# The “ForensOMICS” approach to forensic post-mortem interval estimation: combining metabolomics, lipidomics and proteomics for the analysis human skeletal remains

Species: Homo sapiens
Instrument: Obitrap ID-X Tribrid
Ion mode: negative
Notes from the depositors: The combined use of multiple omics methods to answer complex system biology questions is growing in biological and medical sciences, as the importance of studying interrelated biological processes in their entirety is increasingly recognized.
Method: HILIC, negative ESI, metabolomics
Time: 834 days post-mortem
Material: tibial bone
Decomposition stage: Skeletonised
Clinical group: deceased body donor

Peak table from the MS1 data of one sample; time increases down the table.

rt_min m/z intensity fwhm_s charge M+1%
7.00 611.526 5.1e4 6 - -
7.00 901.622 3.6e4 7 - -
7.00 722.519 3.1e4 4 - -
7.01 638.545 7.4e4 6 1 28
7.01 919.548 6.6e4 6 1 56
7.01 613.522 4.2e4 7 1 39
7.01 987.535 3.5e4 5 - -
7.01 850.624 3.4e4 8 - -
7.01 624.529 3.0e4 8 - -
7.01 1109.699 3.0e4 5 1 66
7.01 1040.732 2.9e4 8 - -
7.02 823.606 1.2e5 6 1 57
7.02 561.486 1.1e5 6 1 51
7.02 1038.731 5.9e4 7 - -
7.02 922.643 5.2e4 7 1 63
7.02 518.409 3.3e4 5 - -
7.02 864.594 2.9e4 6 - -
7.03 947.610 5.3e4 7 1 66
7.03 1048.759 4.4e4 9 1 66
7.03 702.505 3.8e4 5 1 52
7.04 412.121 6.0e4 33 - -
7.04 520.848 3.5e4 17 - -
7.05 797.590 6.3e4 7 1 53
7.05 795.592 4.1e4 22 - -
7.05 1039.733 3.5e4 8 - -
7.06 483.326 1.1e5 33 - -
7.06 439.282 7.5e4 32 1 39
7.06 612.518 5.6e4 5 - -
7.06 776.552 5.3e4 7 1 34
7.06 731.329 4.4e4 33 - -
7.06 921.596 3.4e4 4 1 77
7.06 673.391 2.9e4 5 - -
7.06 875.608 2.8e4 5 - -
7.07 772.374 1.3e5 51 1 57
7.07 624.457 1.1e5 3 1 40
7.07 600.474 1.1e5 6 1 39
7.07 746.465 1.0e5 3 1 41
7.07 482.331 8.4e4 32 - -
7.07 517.298 6.6e4 29 - -
7.07 596.479 6.5e4 12 - -
7.07 633.520 6.3e4 2 - -
7.07 720.408 5.9e4 34 - -
7.07 808.623 5.9e4 6 1 24
7.07 494.150 4.0e4 44 - -
7.07 812.591 2.7e4 8 - -
7.08 727.387 6.4e4 12 1 32
7.08 627.493 5.2e4 6 - -
7.08 933.595 5.1e4 4 1 68
7.08 720.485 3.5e4 6 1 44
7.08 623.498 3.2e4 7 - -
7.09 606.508 1.6e5 6 1 38
7.09 580.367 9.9e4 4 1 50
7.09 626.373 7.1e4 4 - -
7.09 647.570 7.0e4 8 1 33
7.09 775.546 6.0e4 6 - -
7.09 724.480 3.1e4 5 - -
7.09 685.340 2.9e4 46 - -
7.09 752.408 2.8e4 50 - -
7.10 809.590 1.0e5 6 1 48
7.10 1012.716 4.4e4 6 1 59
7.10 887.606 4.2e4 5 - -
7.10 835.567 3.7e4 5 1 67
7.10 602.471 3.1e4 5 - -
7.10 498.914 2.8e4 13 - -
7.11 556.492 1.3e5 5 1 33
7.11 660.539 7.9e4 6 1 45
7.11 757.526 7.6e4 6 1 55
7.11 568.492 6.8e4 5 1 29
7.11 546.464 4.6e4 6 1 42
7.11 573.482 3.9e4 5 - -
7.11 456.250 3.4e4 11 - -
7.11 559.306 3.1e4 21 - -
7.11 1022.744 3.0e4 7 1 73
7.11 670.470 2.9e4 5 - -
7.11 1158.702 2.8e4 5 - -
7.11 645.555 4.9e4 7 - -
7.11 729.505 4.4e4 5 1 58
7.11 756.524 3.9e4 3 - -
7.11 624.865 2.8e4 54 - -
7.12 531.371 5.9e4 66 - -
7.12 784.577 3.5e4 5 - -
7.12 534.282 3.4e4 6 - -
7.12 822.611 3.0e4 18 - -
7.12 438.287 3.0e4 8 - -
7.12 445.220 2.8e4 21 - -
7.13 416.282 1.4e5 7 1 34
7.13 421.297 8.1e4 16 - -
7.13 616.456 7.2e4 5 1 50
7.13 626.534 5.9e4 6 - -
7.13 745.486 3.0e4 3 - -
7.14 455.248 9.6e4 21 - -
7.14 675.388 8.6e4 58 - -
7.14 676.487 4.2e4 8 - -
7.14 820.438 3.2e4 5 - -
7.14 826.435 3.1e4 8 - -
7.15 690.457 1.2e5 7 1 41
7.15 783.574 8.7e4 5 - -
7.15 814.477 7.5e4 7 1 53
7.15 617.509 6.0e4 8 - -
7.15 644.379 5.6e4 22 - -
7.15 836.458 5.3e4 7 - -
7.15 627.537 5.0e4 4 - -
7.15 697.408 4.8e4 17 1 60
7.15 599.327 4.8e4 26 - -
7.15 431.190 4.1e4 5 - -
7.15 661.399 3.9e4 20 - -
7.15 1133.744 3.8e4 5 - -
7.15 477.342 3.8e4 14 - -
7.15 495.360 3.7e4 13 - -
7.15 655.361 3.7e4 16 - -
7.15 561.302 3.5e4 12 - -
7.15 637.322 3.4e4 13 - -
7.15 520.391 3.3e4 12 - -
7.15 611.381 3.2e4 18 - -
7.15 608.345 3.1e4 4 - -
7.15 785.575 3.0e4 4 1 54
7.15 640.529 3.0e4 4 - -
7.15 586.324 3.0e4 6 - -
7.15 625.260 3.0e4 33 - -
7.15 1157.699 2.9e4 5 - -
7.15 397.087 2.9e4 17 - -
7.15 616.505 2.8e4 6 - -
7.15 804.449 2.8e4 8 - -
7.15 791.405 2.7e4 4 - -
7.16 762.456 9.8e4 8 1 55
7.16 671.505 6.5e4 11 1 48
7.16 758.445 5.3e4 8 - -
7.17 451.309 1.5e5 31 - -
7.17 684.465 8.4e4 9 - -
7.17 685.467 6.4e4 9 - -
7.17 746.480 5.1e4 5 1 72
7.17 491.315 5.1e4 12 - -
7.17 718.364 4.2e4 9 - -
7.17 612.388 3.9e4 13 1 43
7.17 572.341 3.7e4 16 - -
7.17 406.305 3.5e4 25 - -
7.17 807.426 3.4e4 16 - -
7.18 600.373 7.9e4 20 1 44
7.18 527.288 6.9e4 14 1 48
7.18 519.388 6.4e4 12 - -
7.18 835.612 6.3e4 9 - -
7.18 600.329 3.7e4 5 - -
7.18 422.111 3.7e4 12 - -
7.18 1168.932 3.6e4 5 1 107
7.18 790.403 3.2e4 6 - -
7.19 660.398 1.4e5 16 - -
7.19 727.435 1.3e5 6 1 44
7.19 686.427 8.9e4 52 1 48
7.19 1178.960 6.1e4 5 1 101
7.19 649.419 5.2e4 8 1 51
7.19 512.176 3.2e4 15 - -
7.19 556.878 3.0e4 23 - -
7.19 1123.714 2.8e4 6 1 78
7.20 833.441 1.2e5 5 1 65
7.20 726.384 1.0e5 64 - -
7.20 439.352 5.2e4 8 1 43
7.20 683.312 4.6e4 17 - -
7.20 717.406 3.8e4 6 1 56
7.20 635.483 3.4e4 6 - -
7.20 359.261 3.2e4 17 - -
7.20 955.650 3.1e4 6 - -
7.20 645.383 2.8e4 17 - -
7.20 912.605 2.8e4 16 - -
7.21 601.522 7.9e4 7 1 30
7.21 643.424 6.6e4 7 1 43
7.21 590.489 5.4e4 6 - -
7.21 463.326 5.1e4 37 - -
7.21 587.412 4.8e4 6 - -
7.21 452.311 4.5e4 22 - -
7.21 592.519 4.5e4 4 - -
7.21 469.127 3.3e4 16 - -
7.21 489.342 2.9e4 28 - -
7.21 625.381 2.8e4 6 - -
7.22 1127.894 1.2e5 5 1 88
7.22 876.595 3.3e4 5 - -
7.22 686.466 3.3e4 10 - -
7.22 609.555 3.0e4 6 - -
7.23 865.578 1.6e5 8 1 54
7.23 643.374 6.7e4 40 - -
7.23 421.278 3.8e4 14 - -
7.23 714.494 3.7e4 11 1 53
7.24 627.380 2.8e4 7 - -
7.25 774.480 1.0e5 9 1 46
7.26 636.481 1.1e5 4 1 32
7.26 723.479 9.4e4 6 1 54
7.26 525.370 5.7e4 6 1 48
7.26 614.534 4.2e4 6 1 44
7.26 452.860 3.7e4 6 - -
7.27 628.467 6.7e4 7 1 34
7.27 649.371 6.2e4 31 - -
7.27 690.506 4.9e4 7 - -
7.28 947.610 1.4e5 6 1 70
7.28 914.745 7.9e4 7 1 74
7.28 787.626 2.8e4 6 - -
7.29 712.480 1.5e5 6 1 50
7.29 901.622 9.4e4 7 1 49
7.29 850.624 8.3e4 6 1 46
7.29 552.497 8.1e4 6 1 38
7.29 872.645 5.0e4 5 1 49
7.30 666.490 1.1e5 6 1 34
